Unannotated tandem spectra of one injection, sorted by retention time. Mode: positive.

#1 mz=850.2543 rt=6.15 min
850.251 100
355.070 32
371.101 26
445.116 14
815.221 14
429.089 11
341.017 7
281.051 7
503.107 4
297.084 3
519.135 3
223.064 3
266.999 3
577.122 2
221.085 1
792.587 1
389.112 1
415.028 1
184.070 1
207.032 1

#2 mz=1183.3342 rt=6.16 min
1183.336 100
804.527 50
780.556 36
804.577 34
745.466 9
721.477 9
621.508 8
782.540 5
782.564 5
829.586 2

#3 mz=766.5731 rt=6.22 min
766.565 100
625.511 41
184.073 14
758.570 5
624.505 5
623.504 4
581.539 2

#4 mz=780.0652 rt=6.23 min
759.573 100
758.571 59
760.582 48
184.073 42
721.480 27
597.489 14
185.077 5
575.504 4

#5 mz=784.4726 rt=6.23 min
184.073 100
185.076 46
186.077 20
782.072 8
125.000 4

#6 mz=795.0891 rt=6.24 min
184.072 100
784.568 51
758.569 39
783.588 28
781.542 26
759.556 22
782.594 15
758.537 13
782.558 12
781.583 12
780.534 12
780.553 12
759.593 11
185.071 9
780.580 9
771.510 9
597.491 8
758.603 7
746.502 7
785.605 5
784.620 5
125.001 5

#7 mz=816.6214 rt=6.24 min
758.572 100
816.621 22
184.073 12

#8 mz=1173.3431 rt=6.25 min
780.555 100
1173.340 100
782.571 84
804.538 49
758.596 38
758.559 32
830.562 28
805.551 24
781.548 24
759.569 24
783.583 21
808.571 21
184.072 19
806.562 19
830.591 17
783.550 14
781.577 13
721.478 12
804.577 11
805.593 11
808.647 10
805.508 8

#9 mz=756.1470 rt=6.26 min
184.072 100
754.156 10
185.085 3
185.069 3
124.997 3

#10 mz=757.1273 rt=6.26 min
184.073 100
185.075 9

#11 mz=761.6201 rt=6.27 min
184.073 100
185.076 51
186.077 40
759.146 7
187.079 6
124.999 3

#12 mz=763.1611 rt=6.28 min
184.072 100
186.078 53
185.076 51
187.081 19
761.583 9
188.079 6
759.585 4

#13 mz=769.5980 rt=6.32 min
580.539 100
579.536 13
752.554 10
758.569 3

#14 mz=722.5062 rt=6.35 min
722.511 100
359.258 19
364.262 12
581.495 6
184.072 3
704.520 1
279.267 1
482.255 1
361.267 1
438.298 1
362.253 1
185.075 1
147.115 1
186.077 1
266.286 1
201.163 1

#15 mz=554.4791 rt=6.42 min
519.438 100
554.485 80
519.455 61
337.269 48
536.508 32
311.256 26
339.282 25
264.270 24
257.204 20
257.218 18
537.485 15
339.298 13
285.266 6
255.192 6
183.181 5
123.119 3
181.151 3
313.281 2

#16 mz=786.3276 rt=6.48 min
184.073 100
185.076 41
186.077 18
784.085 6
124.999 5

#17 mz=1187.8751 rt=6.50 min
1187.861 100
806.574 63
784.591 60
807.569 34
785.580 16
808.593 15
785.616 10
184.075 5
624.495 4
772.570 4
766.579 4
781.564 4
806.623 4
831.550 4
807.608 4
809.612 3
799.625 3
814.581 2
809.580 2
748.493 2
747.495 2
773.574 2

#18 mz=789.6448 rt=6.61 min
789.638 100
184.073 27
731.609 15
730.483 11
771.646 2
784.588 2
606.498 2
648.495 1
465.346 1
729.486 1
186.077 1
768.581 1
760.583 1
185.074 1
772.583 1
771.602 1
787.074 1
769.597 1
782.582 1
734.574 1
731.517 1
604.562 1

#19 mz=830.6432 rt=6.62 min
772.585 100
184.074 14
771.493 7
647.503 6
743.591 3

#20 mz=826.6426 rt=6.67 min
768.591 100
826.643 95
184.073 20
766.585 3
808.670 3
646.620 2

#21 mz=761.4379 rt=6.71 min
184.072 100
185.075 39
759.162 18
125.000 10
184.962 6
497.342 5
86.097 4
184.856 4
496.340 4
578.521 3
505.347 2
166.063 2

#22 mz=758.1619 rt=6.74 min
184.073 100
185.075 5
124.999 2
756.154 2

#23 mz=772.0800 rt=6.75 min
184.072 100
760.586 57
761.591 56
772.078 19
185.075 12
723.493 8
724.502 7
599.498 5
600.505 4
125.000 3
729.499 3
186.076 2

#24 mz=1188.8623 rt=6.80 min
1188.863 100
834.599 35
810.598 30
832.578 21
760.591 21
808.573 20
770.607 15
782.566 13
809.598 12
811.585 10
184.073 10
786.572 9
758.556 8
784.647 8
762.612 7
782.598 7
756.593 6
786.599 5
833.546 5
783.544 5
761.558 5
832.606 5

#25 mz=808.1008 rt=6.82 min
787.603 100
786.601 71
184.073 69
788.608 55
749.511 53
625.517 43
603.532 8
185.076 5
146.980 4

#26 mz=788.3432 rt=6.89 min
184.073 100
185.076 47
186.078 21
786.090 9
125.000 6
86.097 2

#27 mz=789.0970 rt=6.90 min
184.073 100
185.076 33
186.077 15
124.999 5
786.094 3

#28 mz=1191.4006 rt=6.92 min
1191.390 100
786.602 87
808.583 75
809.590 70
787.605 56
810.597 41
788.608 17
184.072 8
750.519 6
749.505 5
811.600 3
626.523 3
625.517 2
502.330 2

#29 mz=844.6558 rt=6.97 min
786.602 100
844.654 24
184.073 10

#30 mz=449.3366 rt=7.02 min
449.336 100
59.062 55
419.316 5
414.335 4
407.370 2

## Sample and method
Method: reversed-phase LC-MS positive mode QTOF
Run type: pooled QC
Study: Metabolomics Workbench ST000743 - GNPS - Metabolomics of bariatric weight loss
